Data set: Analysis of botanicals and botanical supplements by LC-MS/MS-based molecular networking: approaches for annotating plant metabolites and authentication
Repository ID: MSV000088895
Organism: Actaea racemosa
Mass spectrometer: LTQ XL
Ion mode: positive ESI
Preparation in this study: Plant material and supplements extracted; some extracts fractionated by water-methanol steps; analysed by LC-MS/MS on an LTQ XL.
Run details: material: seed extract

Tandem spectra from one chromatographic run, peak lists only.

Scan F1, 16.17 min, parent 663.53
645.45 : 1000, 603.68 : 807, 585.53 : 336, 513.45 : 111, 453.58 : 95, 627.23 : 54, 531.60 : 52, 471.46 : 52, 435.49 : 47, 567.65 : 45, 549.50 : 34, 607.66 : 22

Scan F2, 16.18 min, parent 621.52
603.55 : 1000, 453.61 : 215, 435.53 : 205, 585.70 : 110, 549.56 : 107, 471.54 : 53, 417.54 : 39, 289.33 : 33, 383.51 : 30, 377.31 : 28, 271.37 : 27, 533.34 : 25

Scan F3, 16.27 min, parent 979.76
527.38 : 1000, 817.73 : 670, 979.77 : 506, 467.25 : 493, 407.24 : 389, 437.30 : 316, 818.67 : 198, 909.64 : 169, 365.29 : 88, 528.29 : 79, 910.63 : 69, 893.72 : 65, 509.39 : 46, 468.44 : 41, 894.94 : 39, 951.80 : 35, 949.83 : 33, 921.55 : 29, 408.23 : 27, 859.64 : 24, 347.18 : 22, 305.15 : 21

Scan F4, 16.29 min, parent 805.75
761.68 : 1000, 787.57 : 466, 743.67 : 281, 701.58 : 142, 587.65 : 64, 745.68 : 49, 569.56 : 48, 769.74 : 25, 762.76 : 23

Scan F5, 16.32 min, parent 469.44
451.38 : 1000, 433.47 : 314, 397.49 : 133, 379.34 : 98, 361.37 : 65, 381.40 : 61, 415.56 : 51, 287.33 : 44, 363.39 : 44, 251.34 : 41, 243.10 : 41, 337.39 : 38, 311.39 : 37, 275.36 : 33, 269.40 : 32, 377.31 : 30, 331.50 : 29, 411.45 : 28, 423.20 : 27, 395.35 : 27, 353.53 : 26, 317.35 : 26

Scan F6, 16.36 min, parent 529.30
511.45 : 1000, 469.53 : 839, 451.41 : 567, 433.54 : 487, 493.50 : 232, 397.43 : 179, 415.47 : 158, 379.39 : 155, 361.41 : 78, 257.21 : 52, 373.37 : 46, 363.18 : 43, 487.81 : 41, 225.10 : 41, 193.23 : 36, 321.57 : 35, 343.46 : 34, 387.36 : 33, 377.51 : 30, 269.10 : 30, 175.07 : 29, 309.28 : 29

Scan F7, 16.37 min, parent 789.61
771.68 : 1000, 745.73 : 528, 727.75 : 263, 685.66 : 87, 667.63 : 81, 711.55 : 70, 535.57 : 54, 571.63 : 53, 729.71 : 50, 553.53 : 34, 703.74 : 30

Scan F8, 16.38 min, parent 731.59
671.60 : 1000, 653.58 : 882, 435.59 : 665, 453.51 : 590, 713.61 : 328, 417.54 : 218, 617.54 : 182, 513.59 : 116, 687.55 : 115, 399.54 : 104, 495.33 : 103, 651.78 : 81, 599.50 : 52, 381.49 : 44, 627.63 : 42, 695.40 : 36, 615.61 : 36, 569.74 : 34, 263.45 : 32, 215.11 : 29, 337.47 : 29, 633.48 : 29

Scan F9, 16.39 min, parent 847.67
803.66 : 1000, 743.54 : 896, 787.52 : 796, 829.67 : 419, 683.72 : 265, 543.62 : 256, 525.54 : 157, 551.65 : 69, 629.51 : 66, 761.59 : 65, 569.60 : 55, 741.60 : 51, 759.71 : 42, 701.72 : 41, 611.66 : 36, 785.61 : 31, 811.60 : 31, 769.53 : 20

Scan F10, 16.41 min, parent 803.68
759.72 : 1000, 785.69 : 727, 585.56 : 623, 741.70 : 346, 567.66 : 233, 699.60 : 196, 743.76 : 117, 745.51 : 41, 639.63 : 39, 667.52 : 36, 725.59 : 35, 717.71 : 33, 681.68 : 30, 507.51 : 29, 527.55 : 28, 627.50 : 23, 701.59 : 21

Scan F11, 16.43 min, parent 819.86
775.66 : 1000, 715.63 : 624, 759.61 : 185, 553.62 : 107, 776.58 : 79, 655.65 : 62, 801.61 : 40, 716.68 : 39, 493.58 : 33, 571.53 : 32, 733.70 : 31, 792.00 : 24

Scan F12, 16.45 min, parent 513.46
453.50 : 1000, 435.53 : 826, 495.49 : 591, 399.41 : 237, 417.47 : 168, 381.33 : 85, 257.21 : 68, 413.74 : 51, 259.30 : 50, 477.47 : 49, 339.36 : 41, 309.35 : 40, 507.15 : 37, 397.55 : 36, 215.37 : 36, 306.99 : 35, 379.55 : 32, 483.77 : 32, 269.32 : 32, 357.38 : 29, 371.22 : 28, 389.34 : 26
